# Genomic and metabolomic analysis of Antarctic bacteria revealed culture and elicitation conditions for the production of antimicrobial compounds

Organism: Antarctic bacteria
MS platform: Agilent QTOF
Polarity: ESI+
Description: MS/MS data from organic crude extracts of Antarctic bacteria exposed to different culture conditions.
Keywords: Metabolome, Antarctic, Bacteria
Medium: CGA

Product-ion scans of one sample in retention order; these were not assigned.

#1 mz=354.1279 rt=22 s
52.999 17
74.094 20
80.992 11
81.054 14
82.959 12
87.982 17
96.076 100
118.913 9
140.070 18
186.966 7

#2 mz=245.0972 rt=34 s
70.065 100
72.935 20
92.898 36
108.995 44
119.059 16
133.966 15

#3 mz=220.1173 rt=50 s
51.020 46
53.028 24
65.014 100
67.025 69
68.934 26
77.037 64
78.039 29
80.047 24
90.042 43
92.024 53

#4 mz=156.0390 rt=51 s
50.014 12
51.023 100
55.934 45
62.015 24
72.936 17
74.006 16
76.030 14
77.035 55
78.039 12
141.904 13

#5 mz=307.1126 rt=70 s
53.934 33
68.038 31
81.037 100
84.953 15
127.038 34
130.052 34
158.821 12
168.055 30
169.053 13
192.037 24

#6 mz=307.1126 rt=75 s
55.926 100
56.933 35
65.029 13
70.054 29
78.956 24
97.999 30
121.956 9
144.180 10
149.958 6
174.968 10

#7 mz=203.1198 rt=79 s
55.032 17
55.058 43
56.945 12
57.050 100
61.002 30
67.058 29
77.043 24
78.025 15
130.079 12
179.075 14

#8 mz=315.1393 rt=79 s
59.010 29
83.000 64
88.026 100
91.059 61
103.058 45
154.948 26
160.854 33
186.073 31
270.062 23
299.144 30

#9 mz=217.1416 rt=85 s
55.040 27
55.052 100
57.033 62
68.997 6
72.957 22
116.947 4

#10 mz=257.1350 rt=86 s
56.963 26
74.014 63
77.037 100
89.037 35
93.042 33
97.003 34
101.035 27
103.040 52
115.051 26
197.067 42

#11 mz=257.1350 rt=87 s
55.016 33
58.064 33
65.036 41
78.999 39
84.959 43
90.042 25
91.053 45
130.063 24
134.078 26
199.023 100

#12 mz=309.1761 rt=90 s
55.047 72
69.028 30
91.042 29
115.040 75
140.036 52
154.045 98
181.057 83
182.062 100
193.051 44
195.073 48

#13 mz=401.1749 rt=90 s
65.030 41
83.040 100
91.040 74
96.979 62
103.044 84
108.062 89
115.037 56
146.041 89
200.016 43
263.045 75

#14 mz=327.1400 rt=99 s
56.965 18
68.027 22
70.039 40
89.037 42
116.045 47
140.046 100
144.042 29
168.076 4
195.076 46
210.088 16

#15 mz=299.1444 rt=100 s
55.047 100
77.032 39
79.041 44
99.995 57
114.021 43
115.040 100
117.056 37
138.073 56
153.049 40
165.045 43

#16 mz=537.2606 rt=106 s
62.931 5
62.981 100
64.985 6
104.992 12
148.970 5
162.051 6
191.006 4
205.073 13
206.085 7
324.113 6

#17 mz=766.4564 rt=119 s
170.047 38
279.177 37
307.182 32
325.201 38
382.256 37
407.359 66
453.385 100
454.384 33
492.454 33
508.456 26

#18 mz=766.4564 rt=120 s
86.072 43
152.029 46
324.285 40
325.207 39
407.357 100
435.363 45
453.386 96
510.440 33
511.432 60
536.470 38

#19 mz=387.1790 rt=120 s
50.995 3
77.014 47
78.020 3
79.029 36
91.033 10
93.050 4
103.036 18
105.052 100
106.056 10

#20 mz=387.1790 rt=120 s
50.994 5
69.006 4
77.013 45
78.017 4
79.029 34
91.032 10
93.047 5
103.035 24
105.052 100
106.054 8

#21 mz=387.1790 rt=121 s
51.017 5
65.032 5
77.030 52
78.033 6
79.045 62
91.044 11
93.058 7
103.042 22
105.058 100
106.061 8

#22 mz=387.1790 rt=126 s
51.031 4
55.062 6
77.052 59
79.068 60
80.071 5
91.070 8
103.073 24
105.089 100
106.094 10
107.095 4

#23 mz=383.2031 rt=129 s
65.014 18
69.065 14
77.030 71
79.044 15
90.035 15
92.037 13
95.036 20
103.048 13
105.059 100
119.067 16

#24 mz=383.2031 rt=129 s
67.044 17
79.043 81
80.038 12
81.062 10
101.031 13
105.057 100
132.066 4
265.098 14

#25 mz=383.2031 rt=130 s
51.017 10
55.013 29
77.029 71
79.043 52
105.057 100
207.066 24
271.089 4
292.876 11
353.154 10

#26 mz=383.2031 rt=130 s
55.047 52
77.027 33
79.044 51
91.045 7
103.044 66
105.057 100
143.075 4
353.156 3
354.158 11

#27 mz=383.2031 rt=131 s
67.046 23
77.031 90
79.045 74
103.047 20
105.058 100
139.022 19
185.089 11
199.109 13
217.983 12
339.133 10

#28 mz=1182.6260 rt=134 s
536.266 6
589.358 9
593.274 6
1005.532 21
1006.538 13
1101.599 6
1118.628 100
1119.627 83
1120.622 16
1121.622 7

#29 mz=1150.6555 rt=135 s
441.230 11
524.259 13
637.337 14
681.337 12
1019.561 11
1022.551 13
1037.561 91
1038.568 35
1039.563 28
1150.646 100

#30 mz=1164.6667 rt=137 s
918.541 14
1033.573 13
1051.579 52
1052.581 30
1053.577 15
1053.613 15
1104.602 33
1146.643 13
1147.639 10
1164.661 100

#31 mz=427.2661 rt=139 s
67.056 20
69.067 100
81.071 5
110.978 25

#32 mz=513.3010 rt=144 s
58.992 12
91.052 100
164.096 39
167.074 14
194.062 46
207.081 7
209.081 24
233.098 24

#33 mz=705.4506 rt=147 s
62.981 92
104.991 17
205.079 100
206.081 7

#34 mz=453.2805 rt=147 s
67.050 24
70.076 100
81.071 55
97.943 78
133.107 5

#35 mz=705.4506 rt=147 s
62.981 100
104.990 7
205.079 81
206.083 13

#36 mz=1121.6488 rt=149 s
86.096 15
379.211 12
654.364 10
908.466 8
921.526 7
990.534 7
1008.558 55
1009.571 20
1103.625 7
1121.638 100

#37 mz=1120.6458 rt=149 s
561.319 9
566.268 10
623.335 8
679.387 13
920.527 7
1007.559 62
1008.560 54
1009.555 15
1103.612 8
1120.644 100

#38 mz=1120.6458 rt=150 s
86.096 15
256.220 11
566.305 11
623.337 9
679.391 15
736.402 9
1007.551 86
1008.553 44
1009.544 17
1120.635 100

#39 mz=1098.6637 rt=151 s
72.080 12
86.094 100
173.125 27
183.110 16
201.123 16
213.082 20
219.134 16
228.194 38
256.187 47
266.149 14

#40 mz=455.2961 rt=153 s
79.053 5
107.083 100
211.122 13
225.115 12

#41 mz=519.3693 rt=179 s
57.070 100
91.053 5
117.073 4
147.117 5
156.020 20
174.029 5
250.062 53
251.067 6
306.130 4

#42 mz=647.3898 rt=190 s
55.050 83
69.032 66
85.029 39
93.069 57
105.071 100
109.022 72
121.065 66
129.050 80
147.108 45
343.116 29
